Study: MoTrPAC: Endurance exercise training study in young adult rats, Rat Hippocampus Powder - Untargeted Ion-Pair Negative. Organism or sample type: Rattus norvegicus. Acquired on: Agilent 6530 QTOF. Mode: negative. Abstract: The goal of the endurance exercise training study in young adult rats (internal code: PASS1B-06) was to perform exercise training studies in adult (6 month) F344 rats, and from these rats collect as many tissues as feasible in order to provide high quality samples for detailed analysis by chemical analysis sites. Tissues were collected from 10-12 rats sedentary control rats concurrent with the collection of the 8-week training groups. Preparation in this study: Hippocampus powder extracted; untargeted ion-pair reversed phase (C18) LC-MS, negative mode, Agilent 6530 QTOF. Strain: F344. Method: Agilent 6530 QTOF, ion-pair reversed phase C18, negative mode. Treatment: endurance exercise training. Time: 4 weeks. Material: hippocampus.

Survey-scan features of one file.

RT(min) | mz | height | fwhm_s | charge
4.01 | 1079.942 | 1.2e3 | 21 | -
4.04 | 199.851 | 1.3e3 | 14 | -
4.04 | 118.927 | 1.1e3 | 7 | -
4.07 | 216.854 | 1.7e3 | 15 | -
4.07 | 159.941 | 1.2e3 | 6 | -
4.07 | 134.896 | 1.1e3 | 12 | -
4.09 | 130.945 | 1.9e3 | 7 | -
4.12 | 114.934 | 1.1e3 | 9 | -
4.14 | 1037.931 | 2.7e3 | 23 | -
4.15 | 102.976 | 1.5e3 | 15 | -
4.15 | 217.004 | 1.5e3 | 13 | -
4.24 | 698.213 | 1.2e3 | 5 | -
4.25 | 415.121 | 1.9e3 | 5 | -
4.29 | 320.988 | 2.5e3 | 11 | -
4.30 | 100.934 | 3.5e3 | 10 | -
4.32 | 317.981 | 1.5e3 | 13 | -
4.32 | 318.987 | 1.4e3 | 9 | -
4.32 | 303.015 | 1.3e3 | 17 | -
4.34 | 125.965 | 3.9e3 | 9 | 1
4.34 | 622.001 | 1.6e3 | 11 | 1
4.34 | 133.924 | 1.4e3 | 9 | -
4.34 | 88.041 | 1.3e3 | 11 | -
4.34 | 229.961 | 1.2e3 | 9 | -
4.37 | 442.069 | 1.5e3 | 10 | -
4.39 | 643.982 | 1.5e3 | 12 | 1
4.40 | 473.000 | 1.2e3 | 14 | 1
4.47 | 498.173 | 1.6e3 | 13 | 1
4.47 | 366.137 | 1.1e3 | 6 | -
4.49 | 365.136 | 2.3e3 | 6 | -
4.52 | 216.854 | 1.4e3 | 28 | -
4.65 | 118.925 | 1.8e3 | 37 | -
4.65 | 580.023 | 1.3e3 | 11 | -
4.67 | 351.133 | 1.7e3 | 6 | -
4.67 | 498.021 | 1.4e3 | 16 | -
4.67 | 117.930 | 1.3e3 | 11 | -
4.69 | 442.085 | 1.5e3 | 7 | -
4.69 | 199.851 | 1.4e3 | 23 | -
4.70 | 130.945 | 3.0e3 | 33 | -
4.70 | 509.121 | 1.3e3 | 9 | -
4.70 | 164.072 | 1.1e3 | 8 | -
4.72 | 404.064 | 1.3e3 | 13 | -
4.74 | 322.061 | 1.6e3 | 12 | -
4.74 | 527.094 | 1.1e3 | 7 | -
4.79 | 516.956 | 1.1e3 | 38 | -
4.85 | 102.976 | 2.9e3 | 61 | -
4.85 | 652.179 | 1.2e3 | 15 | -
4.89 | 383.113 | 1.1e3 | 15 | -
4.90 | 569.104 | 4.6e3 | 11 | -
4.90 | 975.207 | 3.2e3 | 11 | 1
4.90 | 134.895 | 1.6e3 | 41 | -
4.90 | 620.137 | 1.2e3 | 10 | -
4.92 | 627.018 | 2.1e3 | 6 | -
4.92 | 997.188 | 1.7e3 | 15 | 1
4.92 | 529.925 | 1.7e3 | 51 | -
4.92 | 603.042 | 1.6e3 | 17 | -
4.94 | 428.027 | 4.8e3 | 15 | 1
4.94 | 645.089 | 2.6e3 | 13 | -
4.94 | 660.054 | 1.5e3 | 13 | -
4.94 | 141.017 | 1.5e3 | 29 | -
4.95 | 634.153 | 1.4e3 | 20 | -
4.99 | 1023.980 | 3.8e3 | 3 | -
4.99 | 1062.016 | 3.5e3 | 4 | -
4.99 | 1155.978 | 3.3e3 | 4 | -
4.99 | 142.991 | 1.4e3 | 8 | -
4.99 | 1157.974 | 1.4e3 | 5 | -
4.99 | 447.921 | 1.4e3 | 11 | -
4.99 | 201.957 | 1.2e3 | 16 | -
4.99 | 658.944 | 1.1e3 | 17 | -
4.99 | 657.947 | 1.1e3 | 17 | -
5.00 | 585.076 | 1.1e3 | 14 | -
5.00 | 570.106 | 1.1e3 | 16 | -
5.02 | 365.918 | 1.5e3 | 13 | -
5.02 | 742.055 | 1.1e3 | 13 | -
5.05 | 234.976 | 1.5e3 | 55 | -
5.05 | 132.923 | 1.2e3 | 16 | -
5.05 | 787.883 | 1.1e3 | 7 | -
5.10 | 291.987 | 1.3e3 | 3 | -
5.12 | 605.909 | 1.2e3 | 23 | -
5.14 | 374.993 | 1.2e3 | 33 | -
5.14 | 573.967 | 1.1e3 | 21 | -
5.20 | 742.146 | 1.1e3 | 6 | -
5.22 | 217.004 | 1.8e3 | 6 | -
5.22 | 1033.985 | 1.2e3 | 25 | -
5.24 | 891.113 | 3.3e3 | 10 | -
5.24 | 544.980 | 3.2e3 | 12 | -
5.25 | 467.035 | 2.0e3 | 13 | -
5.27 | 557.986 | 1.8e3 | 11 | -
5.29 | 543.021 | 2.3e3 | 13 | -
5.29 | 529.922 | 1.5e3 | 9 | -
5.29 | 913.095 | 1.5e3 | 11 | -
5.29 | 549.037 | 1.4e3 | 11 | -
5.29 | 429.951 | 1.3e3 | 29 | -
5.29 | 892.114 | 1.2e3 | 10 | -
5.29 | 560.994 | 1.2e3 | 14 | -
5.29 | 59.015 | 1.1e3 | 10 | -
5.30 | 558.992 | 1.8e3 | 13 | -
5.32 | 527.925 | 1.2e3 | 16 | -
5.32 | 504.933 | 1.2e3 | 24 | -
5.42 | 333.059 | 2.2e3 | 6 | -
5.45 | 210.044 | 1.3e3 | 10 | -
5.47 | 241.012 | 1.5e3 | 8 | -
5.49 | 433.037 | 1.4e3 | 6 | -
5.52 | 135.030 | 2.5e3 | 9 | -
5.54 | 435.959 | 5.0e3 | 10 | 1
5.54 | 595.936 | 2.8e3 | 5 | -
5.54 | 449.973 | 2.2e3 | 4 | -
5.54 | 518.881 | 1.2e3 | 6 | -
5.54 | 384.973 | 1.2e3 | 5 | -
5.55 | 517.975 | 2.6e3 | 8 | 1
5.55 | 469.036 | 1.8e3 | 5 | -
5.57 | 547.083 | 4.7e3 | 5 | -
5.57 | 465.066 | 3.7e3 | 6 | -
5.57 | 499.966 | 2.8e3 | 9 | -
5.57 | 569.067 | 2.2e3 | 5 | -
5.57 | 696.971 | 1.8e3 | 6 | -
5.57 | 728.910 | 1.3e3 | 7 | -
5.59 | 483.075 | 1.4e3 | 4 | -
5.60 | 449.070 | 4.9e3 | 5 | 1
5.60 | 189.005 | 3.3e3 | 8 | -
5.60 | 471.052 | 1.5e3 | 7 | -
5.60 | 254.991 | 1.5e3 | 6 | -
5.62 | 347.026 | 3.2e3 | 9 | -
5.62 | 365.036 | 2.3e3 | 6 | -
5.62 | 447.017 | 1.9e3 | 8 | -
5.62 | 117.020 | 1.4e3 | 8 | -
5.62 | 419.963 | 1.4e3 | 7 | -
5.62 | 444.091 | 1.2e3 | 7 | -
5.64 | 142.999 | 3.1e3 | 17 | -
5.64 | 417.949 | 3.1e3 | 12 | 1
5.64 | 630.900 | 2.3e3 | 6 | 1
5.64 | 399.938 | 2.1e3 | 13 | -
5.64 | 304.079 | 1.3e3 | 6 | -
5.64 | 575.970 | 1.2e3 | 8 | -
5.65 | 401.954 | 1.7e3 | 11 | -
5.65 | 89.025 | 1.6e3 | 13 | -
5.65 | 826.902 | 1.4e3 | 10 | -
5.67 | 596.943 | 3.7e3 | 18 | 1
5.67 | 115.004 | 3.6e3 | 7 | -
5.67 | 632.913 | 3.3e3 | 8 | 1
5.67 | 99.009 | 2.9e3 | 9 | -
5.67 | 808.944 | 2.5e3 | 6 | 1
5.67 | 565.036 | 1.9e3 | 8 | -
5.67 | 563.017 | 1.4e3 | 8 | -
5.67 | 403.969 | 1.3e3 | 11 | -
5.67 | 721.964 | 1.2e3 | 11 | -
5.68 | 87.010 | 4.3e3 | 8 | -
5.68 | 373.039 | 2.7e3 | 8 | -
5.68 | 351.057 | 2.7e3 | 10 | -
5.68 | 723.976 | 2.2e3 | 10 | 1
5.68 | 112.988 | 2.0e3 | 13 | -
5.68 | 1028.945 | 1.1e3 | 10 | 1
5.68 | 563.026 | 1.1e3 | 8 | -
5.70 | 587.103 | 4.8e3 | 7 | 1
5.70 | 129.020 | 3.3e3 | 10 | -
5.70 | 830.926 | 2.9e3 | 8 | 1
5.70 | 647.138 | 2.7e3 | 10 | -
5.70 | 238.996 | 1.4e3 | 14 | -
5.70 | 895.987 | 1.3e3 | 10 | 1
5.70 | 823.169 | 1.2e3 | 6 | -
5.70 | 815.041 | 1.1e3 | 7 | 1
5.72 | 645.123 | 1.9e3 | 11 | -
5.72 | 738.202 | 1.7e3 | 7 | 1
5.72 | 111.009 | 1.1e3 | 15 | -
5.75 | 511.029 | 4.5e3 | 11 | 1
5.75 | 690.024 | 1.3e3 | 11 | 1
5.75 | 174.015 | 1.1e3 | 16 | -
5.78 | 422.928 | 1.8e3 | 15 | 1
5.78 | 516.008 | 1.8e3 | 7 | -
5.78 | 471.105 | 1.6e3 | 6 | -
5.78 | 371.024 | 1.5e3 | 5 | -
5.80 | 462.030 | 1.1e3 | 7 | -
5.80 | 628.883 | 1.1e3 | 5 | -
5.83 | 385.061 | 1.3e3 | 6 | -
5.85 | 367.052 | 2.0e3 | 6 | -
5.85 | 57.035 | 1.5e3 | 7 | -
5.87 | 419.069 | 1.3e3 | 4 | -
5.88 | 147.030 | 4.9e3 | 7 | -
5.88 | 59.015 | 4.4e3 | 7 | -
5.88 | 522.108 | 3.5e3 | 4 | 1
5.88 | 87.009 | 2.9e3 | 12 | -
5.88 | 310.202 | 2.5e3 | 4 | -
5.88 | 948.292 | 2.2e3 | 4 | -
5.88 | 540.117 | 1.9e3 | 4 | -
5.88 | 401.058 | 1.7e3 | 6 | -
5.88 | 980.229 | 1.6e3 | 4 | -
5.88 | 1135.334 | 1.6e3 | 6 | 1
5.88 | 553.037 | 1.6e3 | 4 | -
5.88 | 390.101 | 1.4e3 | 4 | -
5.88 | 223.044 | 1.1e3 | 4 | -
5.90 | 1023.978 | 2.9e3 | 15 | -
5.90 | 1040.039 | 2.3e3 | 52 | -
5.90 | 738.165 | 1.9e3 | 4 | -
5.90 | 966.000 | 1.2e3 | 9 | -
5.92 | 429.058 | 4.7e3 | 5 | -
5.93 | 624.012 | 2.9e3 | 3 | 1
5.93 | 504.052 | 2.4e3 | 5 | -
5.93 | 462.979 | 1.4e3 | 3 | -
5.93 | 484.092 | 1.3e3 | 4 | -
5.95 | 443.812 | 3.4e3 | 5 | -
5.95 | 820.965 | 3.0e3 | 4 | -
5.95 | 414.859 | 2.3e3 | 5 | -
5.95 | 444.820 | 2.1e3 | 5 | -
5.95 | 790.653 | 1.6e3 | 4 | -
5.95 | 343.021 | 1.4e3 | 7 | -
5.95 | 396.002 | 1.1e3 | 4 | -
5.97 | 512.835 | 3.8e3 | 5 | -
5.97 | 888.630 | 3.7e3 | 4 | -
5.97 | 684.831 | 3.4e3 | 4 | -
5.97 | 737.742 | 2.8e3 | 4 | -
5.97 | 706.814 | 1.4e3 | 5 | -
5.97 | 778.023 | 1.2e3 | 5 | -
5.98 | 510.860 | 3.2e3 | 7 | -
5.98 | 608.838 | 1.9e3 | 6 | -
5.98 | 216.929 | 1.8e3 | 9 | -
6.00 | 314.905 | 3.7e3 | 9 | -
6.00 | 618.161 | 3.6e3 | 5 | -
6.00 | 716.138 | 3.1e3 | 4 | -
6.00 | 388.065 | 2.2e3 | 7 | -
6.00 | 590.094 | 2.1e3 | 4 | -
6.00 | 642.125 | 1.2e3 | 4 | -
6.02 | 428.848 | 2.9e3 | 10 | -
6.02 | 800.003 | 2.5e3 | 7 | -
6.02 | 728.793 | 2.5e3 | 9 | -
6.02 | 762.731 | 1.4e3 | 6 | -
6.02 | 958.972 | 1.4e3 | 20 | -
6.02 | 836.099 | 1.4e3 | 4 | -
6.03 | 842.736 | 4.7e3 | 7 | -
6.03 | 956.679 | 1.6e3 | 7 | -
6.05 | 434.865 | 2.4e3 | 9 | -
6.05 | 548.806 | 1.2e3 | 14 | -
6.07 | 750.777 | 2.4e3 | 8 | -
6.07 | 611.144 | 2.1e3 | 14 | -
6.07 | 962.696 | 1.6e3 | 8 | -
6.07 | 848.754 | 1.5e3 | 8 | -
6.07 | 766.744 | 1.1e3 | 9 | -
6.08 | 646.784 | 3.4e3 | 8 | -
6.08 | 135.895 | 2.6e3 | 16 | -
6.08 | 864.719 | 2.1e3 | 9 | -
6.10 | 652.799 | 1.8e3 | 8 | -
6.10 | 554.824 | 1.1e3 | 9 | -
6.12 | 553.138 | 1.5e3 | 7 | 1
6.12 | 132.901 | 1.2e3 | 15 | -
6.12 | 456.012 | 1.1e3 | 16 | -
6.12 | 984.676 | 1.1e3 | 5 | -
6.15 | 124.992 | 2.7e3 | 7 | -
6.15 | 540.054 | 1.1e3 | 4 | -
6.17 | 906.815 | 1.2e3 | 8 | -
6.18 | 694.894 | 3.1e3 | 5 | -
6.18 | 574.935 | 2.3e3 | 7 | -
6.18 | 688.876 | 1.8e3 | 5 | -
6.18 | 808.838 | 1.3e3 | 8 | -
6.18 | 814.853 | 1.3e3 | 6 | -
6.18 | 590.901 | 1.1e3 | 10 | -
6.20 | 476.959 | 3.0e3 | 7 | -
6.20 | 357.000 | 2.9e3 | 8 | -
6.20 | 596.916 | 2.3e3 | 6 | -
6.20 | 378.981 | 2.0e3 | 16 | -
6.20 | 850.929 | 1.7e3 | 6 | -
6.22 | 856.946 | 3.7e3 | 7 | 1
6.22 | 736.987 | 3.6e3 | 9 | -
6.22 | 976.905 | 2.3e3 | 6 | -
6.22 | 752.954 | 2.0e3 | 12 | -
6.22 | 878.928 | 1.3e3 | 15 | -
6.22 | 498.940 | 1.2e3 | 7 | -
6.23 | 758.969 | 3.7e3 | 7 | 1
6.23 | 1018.998 | 2.8e3 | 8 | 1
6.23 | 153.869 | 1.8e3 | 12 | -
6.23 | 970.888 | 1.7e3 | 8 | -
6.23 | 1012.982 | 1.7e3 | 10 | 1
6.23 | 1132.941 | 1.6e3 | 10 | 1
6.23 | 1138.957 | 1.3e3 | 7 | -
6.23 | 1175.035 | 1.1e3 | 11 | -
6.25 | 779.081 | 4.7e3 | 6 | 1
6.25 | 1181.049 | 2.6e3 | 7 | 1
6.25 | 155.865 | 1.5e3 | 15 | -
6.25 | 1040.984 | 1.4e3 | 13 | 1
6.27 | 1083.074 | 3.7e3 | 7 | 1
6.27 | 899.039 | 2.7e3 | 13 | 1
6.27 | 817.032 | 1.5e3 | 7 | -
6.27 | 872.912 | 1.3e3 | 9 | -
6.27 | 1077.062 | 1.2e3 | 6 | -
6.27 | 936.989 | 1.2e3 | 11 | 1
6.28 | 660.993 | 2.6e3 | 8 | -
6.28 | 823.045 | 2.3e3 | 6 | 1
6.28 | 1034.966 | 2.1e3 | 10 | -
6.28 | 915.006 | 1.6e3 | 10 | 1
6.28 | 922.026 | 1.4e3 | 7 | -
6.28 | 654.977 | 1.2e3 | 13 | -
6.28 | 523.101 | 1.2e3 | 4 | -
6.28 | 943.005 | 1.2e3 | 8 | -
6.37 | 358.948 | 1.3e3 | 11 | -
6.37 | 774.936 | 1.1e3 | 14 | -
6.38 | 243.968 | 2.5e3 | 9 | 1
6.48 | 201.038 | 1.6e3 | 13 | -
6.50 | 406.317 | 2.2e3 | 8 | 1
6.50 | 425.065 | 1.5e3 | 5 | -
6.52 | 419.048 | 2.2e3 | 9 | -
6.52 | 307.035 | 1.8e3 | 10 | -
6.52 | 389.037 | 1.4e3 | 10 | -
6.52 | 501.051 | 1.2e3 | 12 | -
6.52 | 531.062 | 1.2e3 | 11 | -
6.55 | 401.047 | 1.2e3 | 7 | -
6.55 | 495.060 | 1.2e3 | 7 | -
6.55 | 341.024 | 1.1e3 | 5 | -
6.55 | 453.036 | 1.1e3 | 6 | -
6.55 | 582.144 | 1.1e3 | 4 | -
6.57 | 489.042 | 5.0e3 | 7 | 1
6.57 | 371.036 | 3.6e3 | 9 | -
6.57 | 229.012 | 2.0e3 | 10 | -
6.57 | 477.032 | 1.6e3 | 5 | -
6.57 | 609.081 | 1.2e3 | 8 | -
6.58 | 579.073 | 3.9e3 | 8 | 1
6.58 | 801.064 | 2.9e3 | 8 | -
6.58 | 823.045 | 1.9e3 | 7 | -
6.58 | 921.020 | 1.7e3 | 8 | -
6.58 | 771.052 | 1.7e3 | 6 | -
6.58 | 571.043 | 1.7e3 | 7 | -
6.58 | 831.072 | 1.7e3 | 8 | -
6.58 | 563.021 | 1.7e3 | 6 | -
6.58 | 807.081 | 1.7e3 | 7 | -
6.58 | 511.025 | 1.5e3 | 8 | -
6.58 | 1037.929 | 1.5e3 | 7 | -
6.58 | 289.033 | 1.5e3 | 12 | -
6.58 | 691.002 | 1.4e3 | 5 | -
6.58 | 861.082 | 1.1e3 | 7 | -
6.58 | 793.032 | 1.1e3 | 7 | -
6.58 | 1083.074 | 1.1e3 | 6 | -
6.60 | 525.072 | 4.3e3 | 7 | -
6.60 | 358.948 | 2.7e3 | 6 | -
6.60 | 483.049 | 2.6e3 | 7 | -
6.60 | 96.970 | 2.0e3 | 20 | -
6.60 | 319.043 | 1.9e3 | 9 | -
6.60 | 490.994 | 1.7e3 | 7 | -
6.60 | 943.003 | 1.6e3 | 8 | -
6.60 | 356.997 | 1.6e3 | 14 | -
6.60 | 601.054 | 1.4e3 | 8 | -
6.60 | 543.097 | 1.4e3 | 7 | -
6.60 | 780.956 | 1.3e3 | 7 | -
6.60 | 603.008 | 1.3e3 | 5 | -
6.60 | 499.016 | 1.2e3 | 9 | -
6.60 | 645.027 | 1.2e3 | 7 | -
6.60 | 883.061 | 1.1e3 | 6 | -
6.62 | 639.010 | 2.6e3 | 8 | -
6.62 | 485.095 | 2.1e3 | 7 | -
6.62 | 660.994 | 1.7e3 | 8 | -
6.62 | 203.083 | 1.6e3 | 5 | -
6.62 | 378.981 | 1.3e3 | 7 | -
6.62 | 958.970 | 1.3e3 | 6 | -
6.62 | 448.975 | 1.1e3 | 6 | -
6.63 | 758.969 | 1.7e3 | 6 | -
6.63 | 509.086 | 1.5e3 | 5 | -
6.63 | 490.989 | 1.3e3 | 10 | -
6.63 | 393.016 | 1.2e3 | 6 | -
6.65 | 116.929 | 2.1e3 | 10 | -
6.65 | 130.945 | 1.4e3 | 9 | -
6.67 | 550.994 | 2.1e3 | 8 | -
6.67 | 1040.036 | 1.8e3 | 13 | -
6.67 | 572.976 | 1.7e3 | 7 | -
6.67 | 461.047 | 1.5e3 | 6 | -
6.67 | 982.986 | 1.3e3 | 13 | -
6.67 | 437.056 | 1.3e3 | 6 | -
6.67 | 864.949 | 1.2e3 | 9 | -
6.67 | 265.042 | 1.2e3 | 9 | -
6.67 | 565.029 | 1.1e3 | 6 | -
6.68 | 744.989 | 3.1e3 | 8 | -
6.68 | 647.015 | 2.5e3 | 8 | -
6.68 | 491.057 | 2.3e3 | 4 | -
6.68 | 738.970 | 1.2e3 | 8 | -
6.68 | 1026.998 | 1.1e3 | 6 | -
6.68 | 455.083 | 1.1e3 | 5 | -
6.70 | 453.018 | 4.5e3 | 11 | -
6.70 | 713.048 | 2.6e3 | 7 | -
6.70 | 938.984 | 1.9e3 | 8 | 1
6.70 | 834.995 | 1.8e3 | 8 | -
6.70 | 841.010 | 1.7e3 | 8 | -
6.70 | 885.062 | 1.6e3 | 7 | -
6.70 | 1101.035 | 1.2e3 | 5 | -
6.70 | 1017.971 | 1.2e3 | 19 | -
6.70 | 1142.944 | 1.2e3 | 7 | -
6.70 | 942.933 | 1.1e3 | 7 | -
6.70 | 403.035 | 1.1e3 | 7 | -
6.72 | 1051.947 | 2.6e3 | 12 | -
6.72 | 1110.996 | 2.3e3 | 8 | -
6.72 | 1104.985 | 2.2e3 | 7 | -
6.72 | 907.043 | 2.0e3 | 6 | -
6.72 | 470.998 | 2.0e3 | 10 | -
6.72 | 813.011 | 1.9e3 | 7 | -
6.72 | 723.007 | 1.6e3 | 7 | -
6.72 | 1079.055 | 1.6e3 | 6 | -
6.72 | 1036.961 | 1.5e3 | 9 | -
6.72 | 1126.967 | 1.4e3 | 7 | 1
6.72 | 1037.941 | 1.4e3 | 8 | -
6.72 | 492.983 | 1.4e3 | 8 | -
6.72 | 627.038 | 1.3e3 | 11 | -
6.72 | 641.000 | 1.2e3 | 7 | -
6.72 | 956.965 | 1.1e3 | 6 | -
6.73 | 819.026 | 5.1e3 | 8 | 1
6.73 | 1022.984 | 4.3e3 | 8 | 1
6.73 | 1038.948 | 3.2e3 | 8 | -
6.73 | 822.972 | 3.0e3 | 8 | -
